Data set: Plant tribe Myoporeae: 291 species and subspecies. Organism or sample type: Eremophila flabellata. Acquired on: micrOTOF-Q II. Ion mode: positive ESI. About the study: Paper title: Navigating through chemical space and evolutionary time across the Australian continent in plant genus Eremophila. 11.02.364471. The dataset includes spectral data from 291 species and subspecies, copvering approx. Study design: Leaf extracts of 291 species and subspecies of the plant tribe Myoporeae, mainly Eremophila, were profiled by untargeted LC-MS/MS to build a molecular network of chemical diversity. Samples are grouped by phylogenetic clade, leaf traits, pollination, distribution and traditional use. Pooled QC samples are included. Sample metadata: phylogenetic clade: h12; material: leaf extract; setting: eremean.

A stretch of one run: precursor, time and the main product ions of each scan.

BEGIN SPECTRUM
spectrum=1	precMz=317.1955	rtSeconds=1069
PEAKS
1. 67.0538 (Intensität 0.18)
2. 81.0690 (Intensität 0.06)
3. 109.1007 (Intensität 1.00)
4. 110.1041 (Intensität 0.18)
5. 189.0895 (Intensität 0.09)
6. 207.1006 (Intensität 0.20)
7. 208.1043 (Intensität 0.04)
8. 231.0990 (Intensität 0.07)
9. 232.1064 (Intensität 0.04)
END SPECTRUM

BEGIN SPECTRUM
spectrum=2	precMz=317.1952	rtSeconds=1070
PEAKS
1. 67.0534 (Intensität 0.18)
2. 81.0697 (Intensität 0.05)
3. 109.1003 (Intensität 1.00)
4. 110.1044 (Intensität 0.16)
5. 189.0895 (Intensität 0.10)
6. 207.1006 (Intensität 0.21)
7. 208.1019 (Intensität 0.06)
8. 231.0987 (Intensität 0.07)
END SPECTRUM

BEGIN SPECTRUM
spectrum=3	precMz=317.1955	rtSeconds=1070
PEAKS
1. 67.0541 (Intensität 0.16)
2. 81.0689 (Intensität 0.09)
3. 109.1005 (Intensität 1.00)
4. 110.1034 (Intensität 0.15)
5. 161.0940 (Intensität 0.04)
6. 189.0907 (Intensität 0.11)
7. 207.1000 (Intensität 0.25)
8. 208.1028 (Intensität 0.05)
9. 231.0992 (Intensität 0.08)
10. 232.1056 (Intensität 0.05)
END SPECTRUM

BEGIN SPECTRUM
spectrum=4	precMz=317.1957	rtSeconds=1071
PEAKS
1. 67.0537 (Intensität 0.19)
2. 81.0686 (Intensität 0.07)
3. 109.1004 (Intensität 1.00)
4. 110.1036 (Intensität 0.20)
5. 161.0933 (Intensität 0.05)
6. 189.0901 (Intensität 0.09)
7. 207.1004 (Intensität 0.26)
8. 208.1059 (Intensität 0.05)
9. 231.0997 (Intensität 0.10)
END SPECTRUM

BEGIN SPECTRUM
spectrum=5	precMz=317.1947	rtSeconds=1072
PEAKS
1. 67.0533 (Intensität 0.17)
2. 69.0680 (Intensität 0.05)
3. 81.0695 (Intensität 0.08)
4. 109.1004 (Intensität 1.00)
5. 110.1039 (Intensität 0.21)
6. 161.0948 (Intensität 0.05)
7. 189.0891 (Intensität 0.10)
8. 191.1034 (Intensität 0.04)
9. 207.1009 (Intensität 0.22)
10. 208.1038 (Intensität 0.06)
11. 231.0995 (Intensität 0.09)
12. 232.1055 (Intensität 0.05)
END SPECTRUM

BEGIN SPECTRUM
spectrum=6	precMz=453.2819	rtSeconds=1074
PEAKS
1. 81.0691 (Intensität 0.16)
2. 85.0643 (Intensität 0.29)
3. 95.0833 (Intensität 0.16)
4. 99.0769 (Intensität 0.09)
5. 105.0686 (Intensität 0.12)
6. 107.0869 (Intensität 0.09)
7. 109.1021 (Intensität 0.10)
8. 133.0998 (Intensität 0.09)
9. 145.1000 (Intensität 0.11)
10. 157.1008 (Intensität 0.11)
11. 159.1153 (Intensität 0.28)
12. 173.1290 (Intensität 0.10)
13. 185.1293 (Intensität 0.42)
14. 187.1454 (Intensität 0.19)
15. 189.1625 (Intensität 0.34)
16. 199.1482 (Intensität 0.26)
17. 213.1641 (Intensität 0.26)
18. 269.2246 (Intensität 0.48)
19. 270.2292 (Intensität 0.13)
20. 287.2355 (Intensität 1.00)
21. 288.2385 (Intensität 0.20)
22. 437.3463 (Intensität 0.09)
END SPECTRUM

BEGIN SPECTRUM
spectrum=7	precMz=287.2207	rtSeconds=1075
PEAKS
1. 81.0693 (Intensität 1.00)
2. 93.0686 (Intensität 0.38)
3. 95.0841 (Intensität 0.71)
4. 99.0808 (Intensität 0.30)
5. 105.0689 (Intensität 0.48)
6. 107.0842 (Intensität 0.40)
7. 119.0847 (Intensität 0.61)
8. 121.0989 (Intensität 0.31)
9. 131.0839 (Intensität 0.64)
10. 133.0999 (Intensität 0.45)
11. 143.0844 (Intensität 0.74)
12. 145.0999 (Intensität 0.66)
13. 157.1003 (Intensität 0.93)
14. 159.1154 (Intensität 0.92)
15. 161.1311 (Intensität 0.35)
16. 171.1175 (Intensität 0.39)
17. 173.1280 (Intensität 0.33)
18. 185.1305 (Intensität 0.75)
19. 187.1484 (Intensität 0.74)
20. 199.1429 (Intensität 0.62)
21. 213.1619 (Intensität 0.55)
22. 269.2303 (Intensität 0.32)
END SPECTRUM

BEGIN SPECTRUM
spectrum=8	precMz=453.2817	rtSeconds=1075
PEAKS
1. 81.0699 (Intensität 0.13)
2. 85.0651 (Intensität 0.22)
3. 99.0795 (Intensität 0.10)
4. 131.0478 (Intensität 0.10)
5. 145.0997 (Intensität 0.15)
6. 159.1157 (Intensität 0.26)
7. 161.1313 (Intensität 0.11)
8. 171.1176 (Intensität 0.11)
9. 173.1278 (Intensität 0.13)
10. 175.1468 (Intensität 0.10)
11. 185.1340 (Intensität 0.38)
12. 187.1464 (Intensität 0.22)
13. 189.1643 (Intensität 0.36)
14. 199.1476 (Intensität 0.30)
15. 201.1604 (Intensität 0.11)
16. 203.1755 (Intensität 0.13)
17. 213.1645 (Intensität 0.18)
18. 269.2260 (Intensität 0.45)
19. 270.2339 (Intensität 0.12)
20. 287.2357 (Intensität 1.00)
21. 288.2396 (Intensität 0.15)
22. 437.3343 (Intensität 0.09)
END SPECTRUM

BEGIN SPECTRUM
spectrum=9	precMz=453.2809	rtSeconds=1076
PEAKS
1. 81.0694 (Intensität 0.15)
2. 85.0649 (Intensität 0.28)
3. 95.0834 (Intensität 0.16)
4. 107.0836 (Intensität 0.16)
5. 109.0985 (Intensität 0.19)
6. 131.0825 (Intensität 0.13)
7. 133.0986 (Intensität 0.14)
8. 143.0839 (Intensität 0.12)
9. 145.0996 (Intensität 0.18)
10. 159.1142 (Intensität 0.38)
11. 161.1344 (Intensität 0.11)
12. 173.1348 (Intensität 0.13)
13. 185.1318 (Intensität 0.51)
14. 187.1500 (Intensität 0.22)
15. 189.1623 (Intensität 0.53)
16. 199.1450 (Intensität 0.30)
17. 201.1616 (Intensität 0.14)
18. 203.1772 (Intensität 0.12)
19. 213.1649 (Intensität 0.22)
20. 269.2258 (Intensität 0.52)
21. 287.2329 (Intensität 1.00)
22. 288.2376 (Intensität 0.19)
END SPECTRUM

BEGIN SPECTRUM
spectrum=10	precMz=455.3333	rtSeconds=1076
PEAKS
1. 85.0628 (Intensität 0.27)
2. 95.0836 (Intensität 0.24)
3. 109.0983 (Intensität 0.37)
4. 119.0864 (Intensität 0.23)
5. 145.1026 (Intensität 0.19)
6. 159.1148 (Intensität 0.42)
7. 161.1275 (Intensität 0.26)
8. 173.1317 (Intensität 0.20)
9. 177.1619 (Intensität 0.32)
10. 185.1349 (Intensität 0.30)
11. 187.1495 (Intensität 0.41)
12. 189.1626 (Intensität 0.61)
13. 199.1470 (Intensität 0.41)
14. 203.1780 (Intensität 0.52)
15. 213.1623 (Intensität 0.23)
16. 219.1792 (Intensität 0.21)
17. 231.1737 (Intensität 0.31)
18. 269.2243 (Intensität 0.47)
19. 270.2235 (Intensität 0.26)
20. 287.2334 (Intensität 1.00)
21. 288.2363 (Intensität 0.40)
22. 437.3342 (Intensität 0.37)
END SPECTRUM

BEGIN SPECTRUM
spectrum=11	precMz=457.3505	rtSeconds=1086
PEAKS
1. 81.0691 (Intensität 0.18)
2. 95.0849 (Intensität 0.43)
3. 107.0874 (Intensität 0.30)
4. 109.1015 (Intensität 0.42)
5. 121.1011 (Intensität 0.36)
6. 123.1164 (Intensität 0.27)
7. 135.1172 (Intensität 0.27)
8. 137.1288 (Intensität 0.24)
9. 149.1323 (Intensität 0.26)
10. 161.1349 (Intensität 0.19)
11. 175.1461 (Intensität 0.21)
12. 177.1633 (Intensität 1.00)
13. 185.1294 (Intensität 0.18)
14. 187.1482 (Intensität 0.17)
15. 189.1620 (Intensität 0.28)
16. 201.1630 (Intensität 0.17)
17. 203.1765 (Intensität 0.41)
18. 205.1578 (Intensität 0.18)
19. 217.1553 (Intensität 0.17)
20. 409.3380 (Intensität 0.19)
21. 421.3416 (Intensität 0.20)
22. 439.3554 (Intensität 0.40)
END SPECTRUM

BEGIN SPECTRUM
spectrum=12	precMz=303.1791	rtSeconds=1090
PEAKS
1. 67.0543 (Intensität 0.20)
2. 81.0832 (Intensität 0.16)
3. 84.0905 (Intensität 0.16)
4. 105.0687 (Intensität 0.19)
5. 109.1012 (Intensität 0.72)
6. 121.0973 (Intensität 0.25)
7. 131.0858 (Intensität 0.17)
8. 136.1332 (Intensität 0.14)
9. 145.0992 (Intensität 0.29)
10. 157.0986 (Intensität 0.19)
11. 159.1135 (Intensität 0.46)
12. 160.1184 (Intensität 0.22)
13. 173.1209 (Intensität 0.16)
14. 180.1545 (Intensität 0.18)
15. 193.0822 (Intensität 0.24)
16. 195.0991 (Intensität 0.18)
17. 205.0865 (Intensität 0.15)
18. 219.1012 (Intensität 1.00)
19. 220.1154 (Intensität 0.19)
20. 273.1547 (Intensität 0.15)
21. 300.2812 (Intensität 0.17)
22. 301.2118 (Intensität 0.18)
END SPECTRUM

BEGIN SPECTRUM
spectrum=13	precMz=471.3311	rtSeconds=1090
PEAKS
1. 81.0707 (Intensität 0.17)
2. 95.0871 (Intensität 0.26)
3. 107.0859 (Intensität 0.27)
4. 109.0986 (Intensität 0.43)
5. 121.1007 (Intensität 0.24)
6. 127.1162 (Intensität 0.16)
7. 135.1159 (Intensität 0.17)
8. 137.1284 (Intensität 0.34)
9. 149.1322 (Intensität 0.25)
10. 161.1303 (Intensität 0.21)
11. 177.1650 (Intensität 1.00)
12. 178.1698 (Intensität 0.30)
13. 189.1606 (Intensität 0.45)
14. 191.1799 (Intensität 0.17)
15. 201.1591 (Intensität 0.16)
16. 203.1773 (Intensität 0.29)
17. 217.1183 (Intensität 0.20)
18. 395.2970 (Intensität 0.15)
19. 407.3297 (Intensität 0.23)
20. 425.3335 (Intensität 0.21)
21. 453.3268 (Intensität 0.33)
22. 471.3371 (Intensität 0.15)
END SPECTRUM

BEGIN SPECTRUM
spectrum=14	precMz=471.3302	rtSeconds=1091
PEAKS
1. 81.0694 (Intensität 0.13)
2. 95.0849 (Intensität 0.48)
3. 107.0846 (Intensität 0.19)
4. 109.0993 (Intensität 0.34)
5. 121.0992 (Intensität 0.31)
6. 127.1119 (Intensität 0.21)
7. 135.1160 (Intensität 0.19)
8. 137.1327 (Intensität 0.21)
9. 149.1327 (Intensität 0.17)
10. 175.1433 (Intensität 0.12)
11. 177.1630 (Intensität 1.00)
12. 178.1627 (Intensität 0.18)
13. 189.1639 (Intensität 0.36)
14. 191.1767 (Intensität 0.12)
15. 199.1456 (Intensität 0.12)
16. 203.1795 (Intensität 0.30)
17. 217.1220 (Intensität 0.13)
18. 395.2951 (Intensität 0.17)
19. 407.3369 (Intensität 0.24)
20. 425.3416 (Intensität 0.19)
21. 453.3326 (Intensität 0.26)
22. 454.3382 (Intensität 0.14)
END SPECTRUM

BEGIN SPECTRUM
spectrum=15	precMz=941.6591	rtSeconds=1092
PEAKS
1. 109.1005 (Intensität 0.05)
2. 177.1615 (Intensität 0.17)
3. 195.1738 (Intensität 0.12)
4. 425.3405 (Intensität 0.08)
5. 453.3346 (Intensität 0.40)
6. 454.3339 (Intensität 0.15)
7. 471.3436 (Intensität 1.00)
8. 472.3465 (Intensität 0.29)
9. 473.3468 (Intensität 0.05)
END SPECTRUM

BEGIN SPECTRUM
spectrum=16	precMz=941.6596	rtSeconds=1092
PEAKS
1. 109.0991 (Intensität 0.06)
2. 177.1638 (Intensität 0.20)
3. 189.1638 (Intensität 0.06)
4. 195.1721 (Intensität 0.14)
5. 425.3364 (Intensität 0.11)
6. 453.3350 (Intensität 0.61)
7. 454.3384 (Intensität 0.22)
8. 471.3448 (Intensität 1.00)
9. 472.3472 (Intensität 0.38)
10. 473.3543 (Intensität 0.06)
END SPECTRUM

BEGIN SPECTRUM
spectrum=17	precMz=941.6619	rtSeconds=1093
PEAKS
1. 109.1010 (Intensität 0.06)
2. 177.1646 (Intensität 0.15)
3. 189.1649 (Intensität 0.07)
4. 195.1724 (Intensität 0.12)
5. 425.3411 (Intensität 0.07)
6. 453.3348 (Intensität 0.48)
7. 454.3376 (Intensität 0.15)
8. 471.3450 (Intensität 1.00)
9. 472.3485 (Intensität 0.31)
10. 473.3431 (Intensität 0.06)
END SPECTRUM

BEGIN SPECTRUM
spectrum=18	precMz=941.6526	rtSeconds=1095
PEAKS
1. 109.1003 (Intensität 0.05)
2. 177.1629 (Intensität 0.17)
3. 189.1589 (Intensität 0.04)
4. 195.1745 (Intensität 0.15)
5. 425.3401 (Intensität 0.11)
6. 453.3343 (Intensität 0.42)
7. 454.3392 (Intensität 0.16)
8. 471.3475 (Intensität 1.00)
9. 472.3464 (Intensität 0.32)
END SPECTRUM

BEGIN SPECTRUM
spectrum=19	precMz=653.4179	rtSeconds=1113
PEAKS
1. 145.0972 (Intensität 0.07)
2. 157.0980 (Intensität 0.06)
3. 159.1124 (Intensität 0.20)
4. 160.1125 (Intensität 0.07)
5. 171.1191 (Intensität 0.06)
6. 199.1444 (Intensität 0.08)
7. 253.1877 (Intensität 0.09)
8. 263.1756 (Intensität 0.07)
9. 265.1853 (Intensität 0.07)
10. 265.2225 (Intensität 0.06)
11. 271.2009 (Intensität 0.10)
12. 281.1871 (Intensität 0.08)
13. 283.2021 (Intensität 0.13)
14. 297.1773 (Intensität 0.09)
15. 299.1953 (Intensität 0.44)
16. 300.2037 (Intensität 0.15)
17. 301.2163 (Intensität 1.00)
18. 302.2155 (Intensität 0.17)
19. 303.2264 (Intensität 0.06)
20. 313.2087 (Intensität 0.11)
21. 317.2032 (Intensität 0.07)
22. 599.3817 (Intensität 0.06)
END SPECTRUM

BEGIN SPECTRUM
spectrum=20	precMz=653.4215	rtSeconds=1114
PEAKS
1. 119.0863 (Intensität 0.13)
2. 145.1019 (Intensität 0.16)
3. 159.1162 (Intensität 0.17)
4. 160.1163 (Intensität 0.10)
5. 161.1277 (Intensität 0.09)
6. 171.1153 (Intensität 0.11)
7. 187.1462 (Intensität 0.16)
8. 197.1469 (Intensität 0.09)
9. 199.1456 (Intensität 0.18)
10. 253.1957 (Intensität 0.29)
11. 263.2022 (Intensität 0.08)
12. 265.1948 (Intensität 0.12)
13. 273.2220 (Intensität 0.15)
14. 281.1914 (Intensität 0.14)
15. 283.2052 (Intensität 0.20)
16. 297.1857 (Intensität 0.10)
17. 299.2006 (Intensität 0.63)
18. 300.2048 (Intensität 0.18)
19. 301.2145 (Intensität 1.00)
20. 302.2186 (Intensität 0.23)
21. 317.2085 (Intensität 0.11)
22. 599.4229 (Intensität 0.14)
END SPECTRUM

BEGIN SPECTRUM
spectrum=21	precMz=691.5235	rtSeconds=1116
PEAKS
1. 151.0028 (Intensität 0.08)
2. 203.1415 (Intensität 0.06)
3. 203.1792 (Intensität 0.14)
4. 219.1599 (Intensität 0.08)
5. 231.1810 (Intensität 0.06)
6. 232.1770 (Intensität 0.06)
7. 245.2084 (Intensität 0.07)
8. 302.2286 (Intensität 0.07)
9. 329.2492 (Intensität 0.07)
10. 339.2831 (Intensität 0.08)
11. 409.3517 (Intensität 0.18)
12. 419.3254 (Intensität 0.20)
13. 427.3527 (Intensität 0.07)
14. 437.3398 (Intensität 1.00)
15. 438.3369 (Intensität 0.34)
16. 439.3494 (Intensität 0.08)
17. 455.3508 (Intensität 0.59)
18. 456.3520 (Intensität 0.36)
19. 457.3326 (Intensität 0.10)
20. 472.3753 (Intensität 0.19)
21. 473.3870 (Intensität 0.08)
22. 477.3178 (Intensität 0.08)
END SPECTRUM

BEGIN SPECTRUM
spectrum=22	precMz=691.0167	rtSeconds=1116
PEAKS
1. 177.1640 (Intensität 0.06)
2. 187.1535 (Intensität 0.06)
3. 193.1539 (Intensität 0.05)
4. 205.1599 (Intensität 0.06)
5. 205.2398 (Intensität 0.06)
6. 217.1611 (Intensität 0.09)
7. 219.1722 (Intensität 0.09)
8. 221.1936 (Intensität 0.06)
9. 231.1693 (Intensität 0.11)
10. 302.2357 (Intensität 0.06)
11. 339.2433 (Intensität 0.06)
12. 409.3436 (Intensität 0.15)
13. 410.3350 (Intensität 0.06)
14. 419.3305 (Intensität 0.08)
15. 437.3384 (Intensität 1.00)
16. 438.3451 (Intensität 0.31)
17. 439.3460 (Intensität 0.17)
18. 455.3498 (Intensität 0.81)
19. 456.3484 (Intensität 0.24)
20. 457.3573 (Intensität 0.11)
21. 472.3706 (Intensität 0.16)
22. 473.4081 (Intensität 0.09)
END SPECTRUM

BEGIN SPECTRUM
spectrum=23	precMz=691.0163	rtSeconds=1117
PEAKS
1. 109.0993 (Intensität 0.08)
2. 175.1653 (Intensität 0.07)
3. 177.1659 (Intensität 0.08)
4. 201.1609 (Intensität 0.09)
5. 203.1764 (Intensität 0.12)
6. 205.1571 (Intensität 0.17)
7. 217.2166 (Intensität 0.07)
8. 231.1678 (Intensität 0.15)
9. 248.2446 (Intensität 0.07)
10. 339.2897 (Intensität 0.08)
11. 409.3487 (Intensität 0.14)
12. 419.3296 (Intensität 0.16)
13. 420.3237 (Intensität 0.11)
14. 420.3652 (Intensität 0.10)
15. 437.3407 (Intensität 1.00)
16. 438.3448 (Intensität 0.46)
17. 439.4243 (Intensität 0.08)
18. 455.3512 (Intensität 0.80)
19. 456.3704 (Intensität 0.32)
20. 457.3446 (Intensität 0.07)
21. 472.3674 (Intensität 0.44)
22. 473.3891 (Intensität 0.10)
END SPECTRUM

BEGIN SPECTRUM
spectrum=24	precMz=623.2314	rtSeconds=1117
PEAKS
1. 239.1823 (Intensität 0.03)
2. 287.2192 (Intensität 0.03)
3. 301.1725 (Intensität 0.03)
4. 500.1765 (Intensität 0.03)
5. 513.2903 (Intensität 0.03)
6. 545.2277 (Intensität 0.08)
7. 545.3354 (Intensität 0.03)
8. 605.2390 (Intensität 0.35)
9. 605.4775 (Intensität 0.04)
10. 606.2339 (Intensität 0.11)
11. 606.2992 (Intensität 0.12)
12. 621.2374 (Intensität 0.06)
13. 621.4213 (Intensität 0.04)
14. 623.2396 (Intensität 1.00)
END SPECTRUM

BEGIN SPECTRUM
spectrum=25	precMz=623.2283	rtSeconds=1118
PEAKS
1. 173.1466 (Intensität 0.11)
2. 259.2368 (Intensität 0.15)
3. 287.2034 (Intensität 0.14)
4. 384.3994 (Intensität 0.13)
5. 529.2767 (Intensität 0.12)
6. 545.2055 (Intensität 0.28)
7. 546.2047 (Intensität 0.24)
8. 565.3037 (Intensität 0.10)
9. 595.3761 (Intensität 0.09)
10. 605.2333 (Intensität 1.00)
11. 606.2471 (Intensität 0.49)
END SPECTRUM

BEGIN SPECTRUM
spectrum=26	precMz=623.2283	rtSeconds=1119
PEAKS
1. 95.0883 (Intensität 0.16)
2. 123.1127 (Intensität 0.10)
3. 163.1435 (Intensität 0.10)
4. 229.1597 (Intensität 0.12)
5. 273.2184 (Intensität 0.10)
6. 283.2178 (Intensität 0.13)
7. 307.2644 (Intensität 0.10)
8. 311.2007 (Intensität 0.10)
9. 313.2744 (Intensität 0.10)
10. 545.2112 (Intensität 0.13)
11. 563.3104 (Intensität 0.12)
12. 573.2166 (Intensität 0.12)
13. 574.2283 (Intensität 0.11)
14. 577.3380 (Intensität 0.11)
15. 603.5634 (Intensität 0.10)
16. 605.2366 (Intensität 1.00)
17. 606.2495 (Intensität 0.53)
END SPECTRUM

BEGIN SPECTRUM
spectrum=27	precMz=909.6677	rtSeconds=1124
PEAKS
1. 109.1014 (Intensität 0.06)
2. 177.1670 (Intensität 0.30)
3. 195.1697 (Intensität 0.29)
4. 196.1746 (Intensität 0.05)
5. 203.1762 (Intensität 0.09)
6. 217.1518 (Intensität 0.04)
7. 217.1999 (Intensität 0.05)
8. 259.1679 (Intensität 0.06)
9. 261.1866 (Intensität 0.04)
10. 381.4574 (Intensität 0.05)
11. 409.3456 (Intensität 0.10)
12. 410.3513 (Intensität 0.04)
13. 420.3561 (Intensität 0.05)
14. 421.3409 (Intensität 0.18)
15. 422.3503 (Intensität 0.10)
16. 437.3383 (Intensität 0.47)
17. 438.3455 (Intensität 0.14)
18. 439.3608 (Intensität 0.38)
19. 440.3560 (Intensität 0.08)
20. 455.3519 (Intensität 1.00)
21. 456.3540 (Intensität 0.37)
22. 457.3530 (Intensität 0.07)
END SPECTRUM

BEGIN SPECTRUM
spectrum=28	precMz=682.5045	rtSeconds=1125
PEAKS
1. 95.0864 (Intensität 0.12)
2. 109.1012 (Intensität 0.11)
3. 121.0959 (Intensität 0.05)
4. 127.1133 (Intensität 0.07)
5. 133.0981 (Intensität 0.07)
6. 177.1614 (Intensität 0.66)
7. 189.1591 (Intensität 0.18)
8. 195.1723 (Intensität 0.18)
9. 201.1302 (Intensität 0.05)
10. 203.1780 (Intensität 0.07)
11. 203.2262 (Intensität 0.06)
12. 215.1794 (Intensität 0.06)
13. 311.2260 (Intensität 0.06)
14. 325.2472 (Intensität 0.06)
15. 409.3445 (Intensität 0.12)
16. 410.3389 (Intensität 0.05)
17. 419.3151 (Intensität 0.12)
18. 437.3387 (Intensität 0.84)
19. 438.3396 (Intensität 0.38)
20. 455.3491 (Intensität 1.00)
21. 456.3531 (Intensität 0.22)
22. 457.3416 (Intensität 0.13)
END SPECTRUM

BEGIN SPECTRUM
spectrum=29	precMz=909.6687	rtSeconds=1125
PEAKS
1. 109.1012 (Intensität 0.07)
2. 177.1643 (Intensität 0.19)
3. 178.1656 (Intensität 0.09)
4. 189.1651 (Intensität 0.04)
5. 195.1712 (Intensität 0.18)
6. 203.1769 (Intensität 0.06)
7. 217.1520 (Intensität 0.06)
8. 221.1890 (Intensität 0.05)
9. 351.3004 (Intensität 0.04)
10. 381.2975 (Intensität 0.04)
11. 393.3481 (Intensität 0.10)
12. 403.3239 (Intensität 0.04)
13. 409.3383 (Intensität 0.08)
14. 421.3441 (Intensität 0.40)
15. 422.3410 (Intensität 0.07)
16. 437.3402 (Intensität 0.50)
17. 438.3442 (Intensität 0.18)
18. 439.3528 (Intensität 0.63)
19. 440.3555 (Intensität 0.10)
20. 455.3484 (Intensität 1.00)
21. 456.3488 (Intensität 0.42)
22. 457.4124 (Intensität 0.10)
END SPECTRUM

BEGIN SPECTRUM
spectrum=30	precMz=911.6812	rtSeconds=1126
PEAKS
1. 109.1011 (Intensität 0.11)
2. 149.1288 (Intensität 0.10)
3. 177.1636 (Intensität 0.27)
4. 189.1662 (Intensität 0.07)
5. 195.1766 (Intensität 0.12)
6. 196.1752 (Intensität 0.08)
7. 203.1788 (Intensität 0.16)
8. 217.1544 (Intensität 0.10)
9. 245.1735 (Intensität 0.08)
10. 393.3604 (Intensität 0.09)
11. 409.3433 (Intensität 0.07)
12. 410.3442 (Intensität 0.08)
13. 421.3406 (Intensität 0.65)
14. 422.3449 (Intensität 0.30)
15. 437.3403 (Intensität 0.47)
16. 438.3450 (Intensität 0.26)
17. 439.3503 (Intensität 0.87)
18. 440.3555 (Intensität 0.35)
19. 441.3479 (Intensität 0.09)
20. 455.3484 (Intensität 1.00)
21. 456.3569 (Intensität 0.38)
22. 457.3681 (Intensität 0.12)
END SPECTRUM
